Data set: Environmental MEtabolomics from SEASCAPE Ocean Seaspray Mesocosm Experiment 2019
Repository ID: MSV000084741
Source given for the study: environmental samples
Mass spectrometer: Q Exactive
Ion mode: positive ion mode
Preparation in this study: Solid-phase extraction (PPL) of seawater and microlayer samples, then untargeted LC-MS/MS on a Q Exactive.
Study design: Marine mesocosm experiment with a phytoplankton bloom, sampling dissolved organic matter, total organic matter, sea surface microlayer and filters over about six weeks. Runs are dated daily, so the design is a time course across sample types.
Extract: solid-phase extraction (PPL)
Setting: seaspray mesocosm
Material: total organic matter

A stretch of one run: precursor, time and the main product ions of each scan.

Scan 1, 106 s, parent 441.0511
very strong (above 50% of base peak)	283.129 / 285.144
strong (15-50%)	313.139 / 441.051
medium (4-15%)	211.071 / 223.108 / 226.071 / 227.103 / 237.087 / 253.119 / 258.097 / 267.135 / 271.092 / 297.145 / 299.124

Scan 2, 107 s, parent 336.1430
very strong (above 50% of base peak)	319.131
strong (15-50%)	259.110 / 274.108 / 275.139 / 277.119 / 287.104 / 291.100 / 291.136 / 301.119 / 305.114 / 319.095 / 319.168
medium (4-15%)	136.075 / 162.114 / 167.072 / 189.091 / 203.107 / 217.141 / 230.115 / 249.164 / 260.092 / 263.104 / 292.117 / 305.151 / 305.183 / 309.112 / 320.082 / 320.117

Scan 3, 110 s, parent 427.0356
very strong (above 50% of base peak)	269.113
strong (15-50%)	271.129 / 299.123 / 427.036
medium (4-15%)	212.054 / 213.088 / 239.103 / 241.118 / 244.082 / 283.129 / 285.108

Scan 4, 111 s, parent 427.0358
very strong (above 50% of base peak)	269.113
strong (15-50%)	271.129 / 427.036
medium (4-15%)	212.056 / 213.088 / 223.108 / 239.104 / 241.119 / 244.081 / 251.104 / 253.121 / 283.131 / 285.108 / 299.124

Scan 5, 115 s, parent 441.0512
very strong (above 50% of base peak)	283.129 / 285.144
strong (15-50%)	313.139 / 441.051
medium (4-15%)	223.108 / 226.071 / 227.103 / 253.117 / 258.097 / 267.133 / 271.092 / 297.144 / 299.123

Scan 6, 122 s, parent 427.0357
very strong (above 50% of base peak)	269.113
strong (15-50%)	271.128 / 427.036
medium (4-15%)	212.054 / 223.108 / 241.118 / 244.082 / 257.078 / 283.131 / 285.109 / 299.124 / 363.119 / 365.150 / 409.182

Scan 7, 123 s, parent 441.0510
very strong (above 50% of base peak)	283.129 / 285.144
strong (15-50%)	313.139 / 441.051
medium (4-15%)	223.108 / 226.072 / 227.102 / 241.118 / 253.118 / 258.098 / 267.132 / 271.093 / 297.144 / 299.124

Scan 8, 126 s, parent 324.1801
very strong (above 50% of base peak)	307.128
strong (15-50%)	251.139 / 261.123 / 262.108 / 263.139 / 265.118 / 275.103 / 279.100 / 279.134 / 280.118 / 281.151 / 289.117 / 290.103 / 293.113 / 308.113
medium (4-15%)	73.875 / 142.049 / 173.097 / 180.100 / 206.080 / 206.834 / 219.098 / 234.112 / 245.131 / 248.092 / 293.147 / 307.097 / 307.162

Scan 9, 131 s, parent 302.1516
very strong (above 50% of base peak)	302.153
weak (below 4%)	55.023 / 69.891 / 107.857 / 130.067 / 137.060 / 144.032 / 165.033 / 219.081 / 228.122 / 229.182 / 229.994 / 255.221 / 256.132 / 260.776 / 266.176 / 274.110

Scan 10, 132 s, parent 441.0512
very strong (above 50% of base peak)	283.129 / 285.144
strong (15-50%)	313.140 / 441.051
medium (4-15%)	223.108 / 226.071 / 227.103 / 241.118 / 253.118 / 258.097 / 265.119 / 267.135 / 271.093 / 297.144 / 299.124

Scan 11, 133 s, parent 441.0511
very strong (above 50% of base peak)	283.129 / 285.145
strong (15-50%)	313.139 / 441.051
medium (4-15%)	223.107 / 226.071 / 227.102 / 241.118 / 251.104 / 253.119 / 258.096 / 265.118 / 267.134 / 271.092 / 297.145 / 299.123

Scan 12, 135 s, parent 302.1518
very strong (above 50% of base peak)	302.151
weak (below 4%)	55.994 / 86.096 / 113.095 / 124.068 / 216.114 / 228.121 / 229.182 / 242.136 / 264.319 / 276.085 / 294.861

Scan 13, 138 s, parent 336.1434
very strong (above 50% of base peak)	319.132
strong (15-50%)	273.124 / 275.142 / 277.122 / 287.106 / 291.135 / 293.153 / 301.117 / 302.107 / 305.114 / 319.094 / 319.169 / 320.118
medium (4-15%)	164.071 / 185.097 / 217.085 / 220.097 / 222.988 / 245.118 / 246.077 / 248.095 / 263.105 / 273.089 / 274.109 / 274.267 / 280.328 / 295.133 / 305.148

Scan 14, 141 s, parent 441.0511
very strong (above 50% of base peak)	283.129 / 285.144
strong (15-50%)	313.139 / 441.051
medium (4-15%)	223.108 / 226.071 / 241.118 / 251.103 / 253.118 / 258.097 / 271.094 / 297.145 / 299.123

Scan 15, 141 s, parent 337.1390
very strong (above 50% of base peak)	337.142
strong (15-50%)	319.131
medium (4-15%)	149.059 / 213.090 / 248.129 / 259.108 / 273.121 / 275.141 / 277.120 / 291.100 / 291.135 / 292.119 / 293.154 / 301.118 / 305.116 / 305.152 / 319.094 / 319.168 / 320.114
weak (below 4%)	141.111 / 157.199 / 193.049 / 205.122 / 224.131 / 248.091 / 260.093 / 287.103 / 302.101

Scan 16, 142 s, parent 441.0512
very strong (above 50% of base peak)	283.128 / 285.144
strong (15-50%)	313.139 / 441.051
medium (4-15%)	223.106 / 226.071 / 227.103 / 241.119 / 251.104 / 253.120 / 258.099 / 265.119 / 267.136 / 271.092 / 297.147 / 299.124

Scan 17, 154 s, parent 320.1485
very strong (above 50% of base peak)	303.136
strong (15-50%)	232.096 / 261.125 / 275.099 / 275.139 / 277.118 / 277.155 / 289.119 / 289.154 / 303.098
medium (4-15%)	175.074 / 189.091 / 203.106 / 215.105 / 230.081 / 231.156 / 234.111 / 245.128 / 247.109 / 258.114 / 259.106 / 261.085 / 271.108 / 276.123 / 289.085 / 293.116 / 293.154 / 304.118

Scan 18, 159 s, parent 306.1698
very strong (above 50% of base peak)	261.125 / 289.119 / 289.155
strong (15-50%)	245.129 / 247.108 / 262.107 / 263.138 / 271.107 / 272.091 / 275.104 / 275.139 / 279.134 / 290.104
medium (4-15%)	152.070 / 201.090 / 218.117 / 222.825 / 230.081 / 230.796 / 233.092 / 243.113 / 244.097 / 246.113 / 261.085 / 261.154 / 261.159 / 279.097 / 289.082

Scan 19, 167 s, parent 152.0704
very strong (above 50% of base peak)	152.072
medium (4-15%)	110.060
weak (below 4%)	92.050 / 96.081 / 124.022 / 124.075 / 134.060

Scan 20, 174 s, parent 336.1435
very strong (above 50% of base peak)	319.130
strong (15-50%)	246.113 / 273.124 / 275.139 / 277.117 / 287.104 / 291.133 / 293.150 / 301.118 / 305.115 / 305.152 / 319.093 / 319.167 / 320.115
medium (4-15%)	80.964 / 105.030 / 138.054 / 154.086 / 161.096 / 163.075 / 187.108 / 191.106 / 218.079 / 231.102 / 232.097 / 273.090 / 277.085 / 292.120

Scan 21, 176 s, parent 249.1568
very strong (above 50% of base peak)	249.159
strong (15-50%)	231.113
medium (4-15%)	231.148
weak (below 4%)	122.071 / 123.079 / 133.102 / 143.086 / 161.096 / 175.075 / 189.055 / 189.091 / 203.106 / 203.119 / 204.102 / 205.133 / 217.134 / 221.094 / 221.140 / 231.041 / 231.078 / 232.097

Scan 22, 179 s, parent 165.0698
very strong (above 50% of base peak)	165.070
weak (below 4%)	81.070 / 91.054 / 93.070 / 95.049 / 95.085 / 105.070 / 109.065 / 119.085 / 123.044 / 123.080 / 124.038 / 124.075 / 137.060 / 137.096 / 141.065 / 147.044 / 147.080

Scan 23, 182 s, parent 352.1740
very strong (above 50% of base peak)	335.125 / 335.162
strong (15-50%)	164.069 / 219.113 / 241.071 / 261.088 / 275.103 / 289.118 / 291.134 / 293.114 / 303.100 / 307.131 / 308.111 / 317.112 / 321.110 / 321.142 / 336.109
medium (4-15%)	176.070 / 215.070 / 220.095 / 232.095 / 247.110 / 248.127 / 261.119 / 276.083 / 293.149 / 307.098 / 307.166

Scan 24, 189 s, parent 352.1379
very strong (above 50% of base peak)	335.125 / 335.163
strong (15-50%)	138.054 / 219.114 / 263.140 / 275.102 / 289.117 / 293.114 / 293.152 / 303.133 / 307.129 / 317.113 / 321.116 / 321.141 / 335.088
medium (4-15%)	118.987 / 159.079 / 178.086 / 215.177 / 221.092 / 224.091 / 261.087 / 271.097 / 273.127 / 277.116 / 303.100 / 307.165 / 317.149

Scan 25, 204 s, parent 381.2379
very strong (above 50% of base peak)	319.201 / 363.228 / 381.241
strong (15-50%)	105.070 / 229.159 / 246.185
medium (4-15%)	95.086 / 109.101 / 119.085 / 201.164 / 211.149 / 317.151 / 319.169 / 327.207 / 335.127 / 335.165 / 349.144 / 363.122 / 363.162
weak (below 4%)	118.051 / 145.102 / 303.134 / 317.115

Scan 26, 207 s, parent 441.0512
very strong (above 50% of base peak)	283.129 / 285.145
strong (15-50%)	313.140 / 441.052
medium (4-15%)	223.107 / 226.072 / 227.104 / 237.124 / 240.088 / 241.119 / 253.118 / 258.097 / 267.135 / 271.093 / 297.146 / 299.123

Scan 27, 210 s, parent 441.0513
very strong (above 50% of base peak)	283.129 / 285.144
strong (15-50%)	313.139 / 441.051
medium (4-15%)	211.071 / 223.108 / 226.072 / 240.088 / 241.118 / 253.119 / 258.098 / 267.133 / 271.093 / 297.144 / 299.124

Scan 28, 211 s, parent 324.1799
very strong (above 50% of base peak)	279.133 / 293.114 / 307.129 / 307.166 / 310.152
strong (15-50%)	114.091 / 124.075 / 140.070 / 208.027 / 235.109 / 247.107 / 251.105 / 251.139 / 261.123 / 262.107 / 263.138 / 265.118 / 266.162 / 275.137 / 279.103 / 280.117 / 281.151 / 289.118 / 289.154 / 290.102 / 293.149 / 307.096 / 308.113

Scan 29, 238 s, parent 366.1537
very strong (above 50% of base peak)	233.131 / 289.119 / 317.115 / 321.145 / 335.127 / 349.144 / 349.182
strong (15-50%)	164.071 / 189.092 / 218.081 / 247.110 / 275.105 / 275.142 / 291.139 / 293.116 / 293.154 / 303.134 / 307.131 / 307.166 / 322.132 / 331.131 / 335.163 / 349.106
medium (4-15%)	68.022 / 227.108 / 286.108 / 350.126 / 355.022

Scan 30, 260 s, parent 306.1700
very strong (above 50% of base peak)	306.173
strong (15-50%)	274.144 / 288.160
medium (4-15%)	96.081 / 205.086 / 228.139 / 256.133 / 260.165
weak (below 4%)	177.091 / 191.069 / 214.086 / 228.103 / 246.114 / 246.150 / 260.128 / 270.150 / 273.137 / 288.128

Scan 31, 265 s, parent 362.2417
very strong (above 50% of base peak)	362.244
weak (below 4%)	120.081 / 140.070 / 213.091 / 302.146 / 316.119 / 316.159 / 326.139 / 334.131 / 334.169 / 344.118 / 344.151 / 344.190 / 345.147 / 359.987

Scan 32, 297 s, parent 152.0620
very strong (above 50% of base peak)	152.062
weak (below 4%)	110.060 / 124.076 / 134.061

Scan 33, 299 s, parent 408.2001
very strong (above 50% of base peak)	250.084 / 408.200
strong (15-50%)	114.104 / 182.021
medium (4-15%)	72.082 / 114.096

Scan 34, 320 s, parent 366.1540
very strong (above 50% of base peak)	322.140
strong (15-50%)	335.128 / 349.143
medium (4-15%)	164.071 / 167.070 / 182.081 / 187.110 / 188.082 / 232.097 / 275.105 / 285.115 / 289.122 / 290.103 / 293.117 / 293.154 / 303.133 / 304.124 / 307.131 / 317.118 / 321.148 / 321.188 / 331.131 / 335.164 / 349.181 / 349.221

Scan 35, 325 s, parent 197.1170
very strong (above 50% of base peak)	179.106 / 197.117
strong (15-50%)	107.085 / 133.101 / 135.117 / 137.060 / 161.096 / 165.055 / 169.101 / 185.038 / 187.054 / 191.049
medium (4-15%)	93.069 / 109.064 / 109.101 / 137.096 / 138.066 / 141.069 / 151.075 / 151.112 / 154.077 / 155.085 / 163.053 / 169.049 / 169.064 / 179.084 / 182.072 / 182.107

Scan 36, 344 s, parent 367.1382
very strong (above 50% of base peak)	322.139
strong (15-50%)	335.126 / 349.137 / 367.142
medium (4-15%)	156.064 / 182.080 / 187.111 / 188.081 / 201.090 / 203.105 / 215.106 / 243.101 / 271.102 / 278.149 / 289.119 / 293.114 / 303.128 / 307.129 / 317.115 / 321.147 / 335.163 / 349.176

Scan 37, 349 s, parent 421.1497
very strong (above 50% of base peak)	315.135 / 341.226 / 343.126 / 347.165 / 357.143 / 361.145 / 375.153 / 389.176 / 403.148 / 403.193
strong (15-50%)	124.076 / 125.060 / 129.102 / 133.101 / 165.055 / 209.098 / 227.108 / 241.123 / 269.120 / 273.125 / 329.113 / 347.124 / 371.126 / 371.164 / 389.138 / 403.232

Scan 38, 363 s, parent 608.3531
very strong (above 50% of base peak)	590.367
strong (15-50%)	572.354 / 590.272
medium (4-15%)	83.994 / 89.060 / 101.968 / 163.077 / 178.992 / 184.074 / 185.970 / 191.921

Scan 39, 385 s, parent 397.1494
very strong (above 50% of base peak)	307.115 / 333.142 / 337.129
strong (15-50%)	93.069 / 109.064 / 119.085 / 121.064 / 141.055 / 151.074 / 157.100 / 163.073 / 182.080 / 185.094 / 191.069 / 207.062 / 239.105 / 245.080 / 273.113 / 291.133 / 305.110 / 315.126 / 319.126 / 323.127 / 347.125 / 351.158 / 365.135 / 378.241 / 379.144

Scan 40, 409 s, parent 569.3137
very strong (above 50% of base peak)	243.132

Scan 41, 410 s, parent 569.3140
very strong (above 50% of base peak)	185.019

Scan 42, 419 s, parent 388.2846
very strong (above 50% of base peak)	388.288
medium (4-15%)	326.285 / 370.275
weak (below 4%)	105.069 / 107.085 / 112.112 / 119.085 / 138.128 / 145.102 / 146.096 / 178.159 / 192.175 / 327.288 / 371.278

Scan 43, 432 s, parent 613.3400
very strong (above 50% of base peak)	613.363
medium (4-15%)	613.217 / 613.265

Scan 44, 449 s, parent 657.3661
very strong (above 50% of base peak)	66.901 / 67.963 / 75.085 / 79.004 / 86.096 / 104.107 / 107.892 / 225.026 / 227.169 / 262.072 / 284.722 / 429.348 / 471.528 / 476.072 / 549.554 / 584.421 / 642.313

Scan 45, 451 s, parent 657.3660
very strong (above 50% of base peak)	104.107

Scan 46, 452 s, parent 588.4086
very strong (above 50% of base peak)	86.096

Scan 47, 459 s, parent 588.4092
very strong (above 50% of base peak)	588.429
medium (4-15%)	588.293 / 588.335

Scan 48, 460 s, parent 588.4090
very strong (above 50% of base peak)	588.432
medium (4-15%)	588.293 / 588.338 / 588.526

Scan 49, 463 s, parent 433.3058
very strong (above 50% of base peak)	415.295 / 433.309
strong (15-50%)	170.117 / 196.133
medium (4-15%)	81.069 / 93.069 / 105.069 / 107.085 / 109.064 / 110.096 / 119.085 / 133.101 / 138.091 / 141.090 / 150.128 / 156.102 / 161.096 / 161.131 / 185.131 / 203.142 / 257.118 / 281.153 / 299.129 / 355.122 / 369.141 / 415.140 / 415.189 / 416.285

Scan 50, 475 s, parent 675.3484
very strong (above 50% of base peak)	176.107 / 601.348 / 675.348
strong (15-50%)	177.115 / 206.118
medium (4-15%)	234.112 / 602.353

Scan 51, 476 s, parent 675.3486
very strong (above 50% of base peak)	176.107 / 601.368
strong (15-50%)	206.118 / 602.372
medium (4-15%)	177.115 / 234.112 / 601.273
